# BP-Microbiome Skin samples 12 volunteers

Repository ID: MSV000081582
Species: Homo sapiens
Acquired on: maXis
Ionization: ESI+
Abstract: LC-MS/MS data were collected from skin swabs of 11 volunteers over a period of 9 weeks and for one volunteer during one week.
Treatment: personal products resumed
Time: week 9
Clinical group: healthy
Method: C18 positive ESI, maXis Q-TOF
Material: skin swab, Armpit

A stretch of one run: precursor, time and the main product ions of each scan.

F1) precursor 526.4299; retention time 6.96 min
(89.0599,59); (133.0862,56); (134.0875,29); (135.0818,43); (221.1762,30); (227.2274,33); (265.1266,27); (265.1590,29); (283.1746,27); (290.1517,30); (297.2239,29); (319.1966,31); (327.2047,83); (358.2885,28); (455.3548,43); (475.2113,30); (490.3103,27); (493.1271,30); (508.3535,29); (509.3946,84); (510.4038,45); (526.4244,100)

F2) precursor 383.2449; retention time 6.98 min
(85.1000,24); (86.1005,31); (99.1183,19); (107.0711,100); (113.1282,24); (117.0865,16); (187.0295,20); (188.0231,17); (196.9334,16); (205.0366,18); (253.1969,21); (264.7706,12); (303.2840,19); (304.3292,33); (305.3114,16); (312.3260,19); (333.3142,17); (345.2396,18); (346.0083,15); (363.2270,25); (364.3135,16); (365.3138,23)

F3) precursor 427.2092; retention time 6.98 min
(125.0405,11); (133.0838,26); (140.0690,12); (142.9469,14); (161.0556,11); (180.9278,13); (239.1534,10); (285.1718,10); (288.9305,12); (298.8746,10); (311.2976,23); (326.2738,16); (361.7963,10); (374.2357,12); (381.0307,12); (384.7884,11); (387.4133,10); (394.3935,10); (398.2719,14); (407.3404,11); (408.3360,16); (427.2096,100)

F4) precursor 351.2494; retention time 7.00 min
(99.1203,51); (151.0944,100); (151.1105,65); (173.1128,35); (177.9906,67); (222.0997,49); (317.8521,42); (331.2960,58); (333.3023,39); (334.2878,31); (347.2410,15); (349.2628,55)

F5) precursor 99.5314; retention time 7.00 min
(88.5246,52); (99.5304,100)

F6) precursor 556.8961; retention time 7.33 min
(89.0594,100); (102.0670,28); (133.0862,95); (161.1363,29); (164.1048,32); (177.1133,94); (210.1162,28); (221.1409,70); (223.0990,29); (230.1343,30); (232.1251,32); (243.1548,43); (265.1589,31); (309.1983,33); (328.2741,30); (370.7558,30); (458.7903,44); (461.2872,41); (523.8348,32); (524.3408,28); (534.8196,46); (548.3690,29)

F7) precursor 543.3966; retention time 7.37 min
(89.0591,87); (102.0670,24); (133.0856,90); (143.9302,25); (177.1100,32); (285.2763,38); (292.7342,25); (327.7737,23); (330.3087,29); (349.7657,26); (372.2808,23); (377.2076,25); (436.7732,41); (439.2561,40); (482.3054,27); (534.4105,23); (534.8857,85); (535.3830,100); (535.8853,53); (537.3636,28); (541.4241,28); (543.3940,36)

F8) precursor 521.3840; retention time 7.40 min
(89.0596,62); (90.0611,17); (102.0690,15); (124.0803,19); (127.1522,15); (133.0847,100); (133.1159,16); (177.1046,25); (199.1518,14); (208.1297,17); (243.1534,17); (388.2158,17); (393.3362,17); (397.2450,17); (417.2357,15); (504.8633,27); (507.2603,16); (512.8671,40); (513.3682,24); (513.8751,28); (515.3508,17); (521.3917,17)

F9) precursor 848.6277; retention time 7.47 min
(87.0458,14); (125.1384,16); (133.0899,13); (135.1027,11); (177.1075,11); (177.1456,11); (184.9340,10); (221.1438,12); (249.9086,11); (301.2335,13); (427.1838,10); (511.2441,10); (623.4341,11); (675.9914,13); (676.5163,10); (712.0266,12); (758.4691,10); (787.5731,12); (807.9937,17); (832.6173,18); (834.6312,13); (848.6290,100)

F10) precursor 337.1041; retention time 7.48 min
(125.0850,18); (149.0743,18); (242.0118,12); (265.1429,24); (301.0576,9); (319.2891,7); (335.1970,20); (335.2516,15); (337.1017,100)

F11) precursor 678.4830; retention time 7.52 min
(109.1217,28); (133.0816,29); (154.1211,37); (164.9208,30); (216.9307,27); (217.0742,31); (240.1506,32); (276.1999,28); (382.7130,30); (426.3337,34); (453.3379,31); (481.1102,32); (483.0350,37); (485.1388,28); (550.3875,37); (565.7197,31); (589.8443,27); (595.4483,36); (667.4570,32); (669.4666,31); (675.4412,34); (678.4839,100)

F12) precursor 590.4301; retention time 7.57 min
(124.0822,30); (133.0794,22); (146.0920,32); (151.1154,23); (233.0843,21); (239.0739,22); (242.8509,25); (265.1658,24); (309.1866,32); (325.2095,40); (338.1299,33); (340.7743,23); (377.2689,31); (385.1790,22); (411.3640,35); (480.7881,34); (545.0471,21); (547.1004,23); (570.4347,27); (585.9215,33); (588.8074,22); (590.4271,100)

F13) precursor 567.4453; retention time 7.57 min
(89.0604,35); (89.0810,35); (97.1031,39); (133.0862,100); (161.1189,37); (165.0895,40); (177.1352,37); (196.0420,40); (221.1410,32); (270.2495,40); (291.7151,38); (308.2261,33); (348.3275,39); (373.2178,37); (382.3634,42); (441.2638,36); (450.6758,33); (548.3845,37); (559.8843,35); (565.3552,35); (565.9242,45); (567.4390,71)

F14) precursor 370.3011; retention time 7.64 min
(85.0580,2); (177.8343,3); (193.0199,4); (197.1011,10); (198.8577,8); (202.1623,9); (202.8979,5); (220.9312,4); (226.9760,7); (233.9075,5); (305.8887,9); (308.1668,12); (319.8899,8); (325.8730,8); (340.7962,2); (345.2992,6); (347.8082,11); (347.9009,13); (353.2981,5); (368.7610,3); (370.2996,100)

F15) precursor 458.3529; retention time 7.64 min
(143.0636,11); (183.1166,12); (185.8815,7); (201.1658,11); (216.9280,9); (243.1545,7); (272.9917,8); (274.8341,9); (282.1522,7); (323.1586,8); (340.2277,14); (385.4248,7); (391.1045,12); (397.3803,8); (397.8401,9); (398.3359,12); (413.2076,7); (422.0270,10); (435.8311,10); (439.3200,8); (441.3306,10); (458.3510,100)

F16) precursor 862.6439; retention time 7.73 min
(89.0592,25); (133.0866,33); (147.1050,15); (149.1470,15); (155.1790,17); (175.0929,14); (177.1110,30); (177.1454,15); (269.0738,12); (304.8356,13); (320.8678,12); (343.3287,15); (417.3266,15); (573.3143,14); (661.3485,13); (749.3747,14); (783.4882,13); (805.4916,12); (824.4572,12); (844.5965,12); (860.5178,13); (862.6447,100)

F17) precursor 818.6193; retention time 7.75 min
(83.0857,9); (89.0640,10); (117.0951,10); (133.0862,25); (169.1987,9); (201.1233,11); (211.2432,9); (212.2626,9); (265.1622,8); (299.2975,9); (416.2515,11); (434.9371,9); (486.4224,13); (700.4254,9); (738.4554,9); (749.3784,9); (750.4313,10); (760.9783,10); (781.9760,8); (802.6017,8); (813.5765,9); (818.6215,100)

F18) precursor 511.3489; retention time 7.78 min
(89.0616,68); (126.0986,41); (133.0845,98); (141.1628,46); (155.0974,52); (166.0871,40); (177.1105,77); (210.1212,47); (217.1327,39); (222.1462,40); (265.1686,61); (283.1800,62); (287.1457,44); (291.1920,100); (341.7689,63); (366.2186,41); (367.2693,54); (381.3205,60); (504.0239,39); (505.6649,40); (506.0074,41); (507.0095,44)

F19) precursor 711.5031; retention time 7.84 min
(102.0711,22); (113.0585,16); (117.0909,17); (133.0866,28); (177.1115,26); (215.1222,18); (223.1526,20); (267.1731,20); (300.7369,19); (320.2667,17); (363.3182,22); (379.3333,16); (386.2953,16); (399.2686,18); (565.4220,18); (590.8635,18); (650.9056,19); (703.4119,18); (703.5092,22); (704.5090,18); (707.4834,17); (711.5009,100)

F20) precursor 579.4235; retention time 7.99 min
(89.0584,53); (115.0712,78); (129.0512,74); (133.0876,80); (135.1004,78); (171.1410,63); (191.0226,63); (243.1512,83); (267.1243,59); (298.2770,65); (310.8279,68); (325.9732,100); (339.2856,88); (475.1680,54); (518.3433,62); (523.2883,59); (530.3743,70); (570.6335,64); (570.9189,72); (571.9042,100); (573.3768,63); (576.4464,63)

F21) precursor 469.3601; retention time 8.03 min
(87.0438,40); (99.1262,42); (133.0844,49); (145.0867,37); (155.1010,38); (177.1098,67); (188.0993,37); (225.2538,52); (240.1658,37); (254.1433,37); (269.2793,40); (340.2100,100); (342.2651,36); (351.1931,38); (351.7020,70); (375.3487,61); (377.8437,41); (459.2697,45); (460.8523,73); (461.3417,87); (461.8489,44); (463.3253,51)

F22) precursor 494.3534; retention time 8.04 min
(85.1037,63); (89.0596,82); (117.0951,61); (133.0873,91); (135.1095,60); (142.1849,64); (177.1084,100); (196.1029,60); (221.1391,53); (241.1341,58); (267.1696,54); (344.2540,63); (362.2350,53); (368.3901,53); (373.2106,88); (397.4034,56); (460.8473,51); (482.8484,56); (483.3575,72); (483.8605,56); (485.3492,79); (486.3520,53)

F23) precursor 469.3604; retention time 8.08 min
(89.0621,61); (109.0967,54); (140.0642,100); (172.1149,49); (200.9512,43); (205.0979,65); (210.8832,46); (216.9159,57); (283.1710,48); (287.1725,47); (290.1649,67); (323.0650,54); (338.9448,55); (340.7001,65); (348.7387,71); (370.7020,54); (410.3629,44); (452.4025,47); (461.3381,67); (461.3723,48); (461.8407,65); (463.3209,70)

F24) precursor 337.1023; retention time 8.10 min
(107.0714,87); (125.0293,100); (179.1114,81); (184.8879,50); (201.8032,95); (206.9126,98); (257.2396,63); (264.1175,77); (265.2495,73); (318.2701,71); (319.1041,60)

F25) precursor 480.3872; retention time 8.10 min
(83.0839,40); (99.1202,52); (133.0861,49); (139.1506,52); (151.0906,57); (200.1236,49); (239.1441,36); (265.1880,41); (267.1436,39); (272.9058,38); (296.8914,41); (330.3158,41); (344.7705,37); (357.3219,36); (399.3397,39); (415.1164,64); (420.8673,43); (435.3766,100); (441.1336,40); (445.2306,65); (465.1333,45); (480.3914,83)

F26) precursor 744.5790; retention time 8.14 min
(113.1324,14); (115.1110,14); (127.1477,18); (133.0854,20); (135.1049,17); (155.1791,16); (160.1109,16); (177.1131,30); (221.1318,15); (265.0812,14); (269.7232,28); (314.2472,14); (357.3445,17); (374.7704,14); (495.2216,16); (587.8036,17); (610.7329,18); (613.5955,14); (647.4257,15); (727.5459,19); (741.9894,16); (744.5817,100)

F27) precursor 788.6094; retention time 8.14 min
(88.9759,22); (161.0758,23); (167.1235,32); (177.1111,30); (223.1792,23); (242.8474,24); (255.2318,22); (297.1313,25); (310.9084,29); (358.8417,26); (424.3451,23); (445.2979,23); (470.3830,25); (495.2968,25); (512.7822,21); (562.4240,22); (603.5228,26); (621.4152,24); (689.4413,21); (708.8259,29); (786.5186,22); (788.6049,100)

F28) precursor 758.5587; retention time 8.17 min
(140.0832,25); (161.0808,25); (171.0968,23); (174.9326,22); (177.1217,22); (178.1285,25); (216.9248,20); (299.2872,27); (343.2259,28); (488.3270,29); (577.4059,23); (587.3266,25); (631.3508,23); (661.4686,22); (662.4762,21); (693.4141,26); (696.5165,22); (697.5032,20); (713.9478,20); (756.5592,25); (757.0076,50); (758.5621,100)

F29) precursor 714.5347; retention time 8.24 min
(133.0908,49); (183.1056,44); (239.1597,41); (239.9966,54); (352.7952,49); (353.8061,43); (377.7784,47); (390.8487,43); (423.8295,50); (433.0794,41); (440.8417,34); (462.9241,42); (487.2647,34); (492.2315,38); (574.1101,34); (617.4488,100); (618.4620,63); (619.4723,40); (620.6428,52); (700.5361,45); (712.5571,43); (714.5344,75)

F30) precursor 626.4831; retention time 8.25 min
(101.0673,23); (109.0676,24); (117.0929,20); (128.0279,22); (133.0848,22); (151.0980,27); (170.1956,19); (177.1114,24); (205.1008,20); (209.1174,23); (277.1851,20); (296.3368,27); (327.0650,21); (384.7805,19); (386.1035,23); (466.3817,25); (578.5718,29); (597.4189,22); (609.4878,20); (623.8307,29); (624.4515,19); (626.4814,100)

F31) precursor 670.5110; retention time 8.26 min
(111.1159,61); (121.1084,100); (133.0864,61); (151.0125,58); (182.1169,59); (211.2414,53); (216.9218,47); (217.1766,73); (242.8473,51); (299.2921,56); (355.8166,68); (368.9245,63); (389.2611,89); (394.8159,43); (401.2726,74); (430.2417,70); (431.0709,49); (573.4335,46); (574.4431,77); (667.4855,58); (667.9753,48); (668.4120,44)

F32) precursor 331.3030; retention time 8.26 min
(131.0870,39); (147.0809,100); (149.0587,71); (149.0791,62); (150.0612,75); (156.1364,39); (167.0644,13); (201.0922,40); (207.0270,46); (251.2710,42); (275.1501,31); (284.8159,16); (290.9512,33); (294.2121,37); (294.2803,38); (305.8708,11); (313.2802,36); (314.2923,39); (331.2982,86)

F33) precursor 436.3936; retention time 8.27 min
(133.0849,22); (160.9092,16); (161.0934,20); (177.1163,24); (184.8906,24); (195.1242,23); (200.8498,19); (231.0489,18); (233.1932,24); (262.9139,17); (284.0348,19); (298.8607,13); (320.8821,10); (347.0480,13); (388.8466,12); (391.3398,14); (418.3548,19); (418.7452,21); (419.1928,18); (419.2905,5); (419.3760,100); (420.3658,18)

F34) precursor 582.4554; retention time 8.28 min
(89.0565,24); (113.1324,22); (174.1656,21); (178.1124,23); (184.8892,35); (188.0966,29); (189.1286,25); (205.1065,21); (249.1390,24); (258.1362,19); (266.2833,24); (285.2690,24); (287.1961,24); (296.8742,24); (315.2839,28); (319.2177,19); (338.2718,19); (437.2259,24); (563.2302,20); (565.4356,25); (579.4108,50); (582.4534,100)

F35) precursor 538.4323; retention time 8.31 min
(89.0613,23); (115.0776,24); (128.9519,24); (133.0885,31); (175.0379,35); (201.9333,28); (202.9005,17); (232.1351,19); (253.1370,17); (276.8743,28); (283.1747,26); (299.2907,20); (310.2884,21); (320.6794,19); (340.7960,21); (343.3070,17); (344.3318,17); (352.8906,19); (442.8475,19); (469.0003,20); (493.4196,36); (538.4283,100)

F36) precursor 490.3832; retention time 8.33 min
(90.9918,36); (101.0954,35); (115.1106,88); (117.0922,43); (119.1195,39); (121.0342,39); (158.9711,39); (159.1366,37); (173.1537,100); (174.1626,39); (199.1536,49); (214.1541,64); (219.1382,41); (231.1921,37); (243.1699,35); (281.2112,47); (291.1042,38); (352.8646,45); (365.2887,34); (481.3808,35); (481.8607,34); (482.8823,44)

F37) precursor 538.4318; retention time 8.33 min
(127.1433,19); (128.1563,26); (133.0862,22); (134.0903,18); (177.1101,20); (185.8841,17); (201.0586,23); (205.1011,18); (211.2417,20); (221.1450,30); (236.2451,25); (264.8420,22); (313.2756,17); (368.8677,21); (381.3493,20); (401.2692,17); (469.7929,29); (472.6842,21); (494.4097,18); (501.2612,18); (528.4946,24); (538.4311,100)

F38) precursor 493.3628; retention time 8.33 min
(81.0330,52); (115.0755,44); (115.1132,100); (115.1352,59); (117.0952,62); (118.0926,76); (162.1803,43); (173.1556,49); (185.1302,83); (204.1604,44); (214.1545,69); (231.1900,44); (232.1292,46); (233.1752,48); (243.1761,50); (269.7234,50); (291.2263,43); (300.7370,50); (321.8233,43); (342.7733,43); (351.2645,56); (484.3599,45)

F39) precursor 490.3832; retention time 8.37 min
(115.0776,54); (115.1131,53); (117.0890,100); (129.0354,52); (177.1271,62); (185.1314,59); (189.1461,50); (193.1468,56); (214.1568,51); (227.1376,69); (231.1947,66); (233.1691,68); (272.2005,57); (284.0384,54); (285.0813,55); (301.2198,49); (318.0116,52); (385.8188,52); (391.3598,50); (429.2794,65); (449.3872,70); (464.0069,52)

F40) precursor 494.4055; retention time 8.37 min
(81.0293,54); (115.1113,48); (117.0565,55); (133.0865,54); (151.0950,59); (158.9661,47); (166.1254,57); (173.1552,59); (184.8907,46); (187.0758,45); (191.1655,51); (214.1546,65); (216.9220,53); (221.1408,45); (257.1474,46); (325.1877,45); (351.2085,47); (429.2904,46); (430.8773,55); (449.3844,98); (451.3924,45); (494.4009,100)

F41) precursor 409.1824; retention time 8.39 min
(109.0988,23); (116.0542,35); (145.1179,23); (156.9996,14); (158.9610,23); (172.1148,100); (173.1184,26); (174.1106,19); (194.1121,21); (204.0844,17); (216.9160,21); (223.1139,24); (226.9488,17); (240.0027,23); (244.9025,27); (252.8776,16); (254.9556,23); (320.8360,28); (361.0821,15); (364.8694,15); (368.0432,24); (391.3360,16)

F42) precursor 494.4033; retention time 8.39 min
(115.1117,34); (117.0779,25); (140.0667,23); (173.1676,23); (184.8889,35); (214.1581,22); (239.1456,56); (250.1442,34); (252.8776,29); (267.1535,25); (325.2378,25); (356.7849,25); (377.2104,31); (425.7263,23); (429.2816,22); (435.7476,30); (438.3158,30); (439.3152,24); (449.3854,53); (456.1313,29); (470.7453,25); (494.3971,100)

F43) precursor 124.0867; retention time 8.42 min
(75.9455,23); (124.0865,100)

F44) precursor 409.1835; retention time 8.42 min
(110.1018,33); (116.0487,68); (172.1133,69); (173.0889,7); (173.1125,29); (173.1596,17); (174.1104,42); (185.2339,7); (204.0884,100); (206.1611,12); (206.8925,32); (224.8988,19); (244.0227,34); (278.8322,24); (361.7922,21); (363.3083,35); (372.8291,26); (379.3210,45); (389.7327,47)

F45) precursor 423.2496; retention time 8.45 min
(75.0766,40); (88.0463,32); (147.1195,54); (158.9809,58); (173.0132,33); (174.9904,44); (189.0028,72); (193.1245,36); (199.0704,44); (231.0488,48); (243.1014,32); (291.7655,50); (312.0695,35); (338.9193,40); (359.2823,42); (370.2505,40); (377.1562,32); (377.2179,100); (397.2222,34); (400.2320,52); (418.2587,46); (421.3200,37)

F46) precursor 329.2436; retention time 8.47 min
(101.0414,49); (114.0945,36); (121.1064,33); (144.1045,29); (149.0566,100); (150.9614,12); (153.0938,43); (162.9077,40); (207.1160,31); (249.1112,35); (249.1614,21); (257.1252,37); (276.2034,8); (295.2602,46); (307.8596,27); (310.1485,28); (311.2242,32); (313.2651,33); (329.2400,65)

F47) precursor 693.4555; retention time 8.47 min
(77.0776,41); (161.1214,37); (167.9909,38); (186.8911,28); (223.1379,28); (225.1766,31); (294.1477,43); (296.1045,41); (310.3131,34); (329.2425,30); (330.2491,38); (331.2346,49); (407.8546,30); (437.2141,45); (465.1726,32); (503.3954,34); (527.6998,35); (603.1914,35); (689.5309,35); (691.4340,31); (691.5366,31); (693.4468,100)

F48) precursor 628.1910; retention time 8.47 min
(117.0501,49); (130.1557,45); (222.0879,40); (249.1363,60); (250.9658,42); (257.2336,41); (268.0122,41); (268.9825,57); (285.0134,100); (294.9324,43); (297.0751,46); (297.3064,42); (299.0664,57); (335.2627,53); (361.0342,41); (371.0988,64); (445.1231,43); (447.0914,40); (447.1237,41); (624.4375,42); (626.4750,60); (626.6649,48)

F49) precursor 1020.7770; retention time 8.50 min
(115.1082,48); (173.1540,26); (205.0868,20); (231.2071,24); (233.1780,25); (341.1998,20); (366.0096,22); (371.1619,21); (390.9548,25); (413.2922,20); (526.1663,21); (553.2127,22); (563.0610,20); (612.5032,21); (623.2555,25); (628.8611,21); (691.1288,19); (697.4773,20); (727.8682,19); (729.5746,23); (959.5935,20); (1020.7750,100)

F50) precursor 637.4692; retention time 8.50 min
(127.0761,67); (141.1605,80); (171.1567,66); (181.9535,75); (237.2269,66); (270.2460,63); (300.1994,71); (302.8228,54); (317.6997,68); (329.2599,60); (331.2019,77); (380.3367,58); (386.3813,73); (482.3668,70); (490.3809,57); (579.4812,56); (628.9471,62); (629.4445,66); (630.4823,66); (631.4044,100); (635.4352,77); (637.4642,70)

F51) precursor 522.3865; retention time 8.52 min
(89.0602,31); (101.0933,47); (115.1113,92); (117.0916,62); (162.9126,40); (171.1461,32); (173.1100,46); (173.1539,100); (175.1312,68); (192.1643,29); (214.1813,30); (234.1797,31); (241.1928,32); (242.2034,54); (243.1714,31); (270.2196,30); (278.8358,31); (299.2492,31); (381.3271,35); (448.3105,30); (502.9756,30); (511.3831,31)

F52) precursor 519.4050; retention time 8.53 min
(81.0328,28); (101.0950,38); (102.1233,17); (115.1112,100); (117.0909,47); (145.0844,17); (173.1533,63); (185.1340,23); (214.1560,40); (231.1928,31); (233.1730,26); (243.1777,22); (249.2032,18); (251.1871,16); (269.7234,29); (272.1948,20); (272.7035,20); (282.8368,16); (289.2354,39); (301.7373,16); (327.7557,21); (513.3610,20)

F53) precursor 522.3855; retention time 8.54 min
(76.0755,29); (101.1033,41); (115.1110,100); (116.1153,41); (117.1209,34); (143.1055,29); (173.1528,45); (174.1417,30); (185.1326,29); (231.1955,43); (232.2064,30); (243.1828,30); (250.2165,33); (251.1860,31); (253.8838,32); (269.7207,56); (272.1918,29); (301.2196,32); (331.2162,29); (347.2963,28); (389.2406,28); (510.8933,28)

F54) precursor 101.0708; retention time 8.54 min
(98.5097,25); (101.0719,100)

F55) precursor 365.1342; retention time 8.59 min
(90.9765,45); (164.0768,55); (181.9480,43); (184.8906,24); (189.0166,28); (204.1738,17); (226.9518,39); (228.9476,45); (240.8349,32); (252.8712,36); (298.8540,51); (340.8691,48); (347.2895,50); (347.9227,28); (363.2876,36); (365.1314,100)

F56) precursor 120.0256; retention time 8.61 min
(99.5105,25); (100.3949,31); (108.5161,100); (109.5206,34)

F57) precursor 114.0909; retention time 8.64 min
(110.5132,34); (111.5165,49); (114.0928,100)

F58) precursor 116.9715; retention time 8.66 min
(115.9643,95); (116.9770,79); (117.0200,100)

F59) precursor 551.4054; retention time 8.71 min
(81.0330,24); (101.0952,23); (108.0839,28); (115.0725,24); (115.1118,49); (116.1207,26); (117.0907,48); (173.1528,100); (175.1327,27); (185.1324,25); (186.1227,26); (231.1957,25); (243.1777,69); (272.7059,30); (301.2302,27); (347.2819,38); (413.2605,38); (506.3568,24); (524.9908,24); (538.9887,29); (542.3816,55); (543.4006,28)

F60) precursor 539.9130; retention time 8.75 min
(76.0738,42); (87.0454,63); (97.1040,42); (102.0690,48); (107.0714,44); (115.1122,100); (116.1163,44); (117.0910,62); (145.1227,45); (173.1531,89); (174.1530,46); (224.0979,42); (231.1939,70); (233.1721,61); (298.7406,59); (329.2113,48); (347.2871,42); (381.3402,43); (466.3348,40); (522.5109,37); (538.0242,43); (538.4109,71)

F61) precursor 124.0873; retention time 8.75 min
(107.0570,18); (124.0863,100)

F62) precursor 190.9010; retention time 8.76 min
(107.0838,90); (178.1258,100)

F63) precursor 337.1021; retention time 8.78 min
(80.9505,30); (87.0438,29); (93.0664,35); (93.0952,9); (132.9851,24); (151.0979,43); (162.9024,59); (165.1581,7); (178.9198,32); (184.1668,31); (190.8987,35); (200.9483,27); (279.3105,26); (298.2252,27); (322.3186,37); (337.1027,100)
